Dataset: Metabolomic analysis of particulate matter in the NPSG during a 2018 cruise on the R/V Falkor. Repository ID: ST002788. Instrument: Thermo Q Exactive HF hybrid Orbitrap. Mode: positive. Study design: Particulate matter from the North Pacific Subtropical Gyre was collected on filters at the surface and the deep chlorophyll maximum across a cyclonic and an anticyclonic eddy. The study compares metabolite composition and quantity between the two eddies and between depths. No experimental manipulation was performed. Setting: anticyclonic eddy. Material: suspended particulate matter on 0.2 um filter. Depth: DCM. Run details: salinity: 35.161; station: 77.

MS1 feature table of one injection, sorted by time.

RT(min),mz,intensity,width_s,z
3.53,448.254,6.6e4,53,-
3.53,359.168,5.2e4,55,-
3.53,287.185,4.9e4,15,-
3.54,358.222,4.4e4,23,-
3.56,141.047,5.3e4,7,-
3.57,198.113,5.7e4,164,-
3.57,149.060,4.9e4,23,-
3.59,83.086,5.8e4,54,-
3.60,269.100,5.4e4,16,-
3.62,297.050,4.9e4,16,-
3.62,235.132,4.8e4,18,-
3.62,257.101,4.8e4,12,-
3.63,205.122,5.9e4,19,-
3.63,218.103,5.3e4,28,-
3.63,85.029,4.5e4,7,-
3.65,211.096,8.7e4,75,-
3.65,179.143,8.2e4,460,-
3.65,137.107,5.4e4,12,-
3.65,107.050,5.1e4,32,-
3.66,359.206,4.9e4,33,-
3.66,243.207,4.6e4,9,-
3.66,284.149,4.4e4,8,-
3.68,373.094,5.9e4,68,-
3.71,240.123,6.2e4,26,-
3.71,232.191,5.0e4,41,-
3.71,277.199,4.6e4,7,-
3.72,139.086,6.8e4,193,-
3.72,184.097,6.3e4,43,-
3.72,71.050,5.9e4,110,-
3.72,284.295,5.4e4,22,-
3.72,147.984,5.2e4,10,-
3.72,199.181,4.7e4,5,-
3.72,89.108,3.8e4,5,-
3.74,244.118,6.2e4,20,-
3.74,110.105,6.0e4,61,-
3.74,278.212,5.6e4,46,-
3.74,268.155,5.6e4,52,-
3.74,258.170,5.5e4,60,-
3.74,115.087,5.2e4,8,-
3.74,397.183,5.2e4,11,-
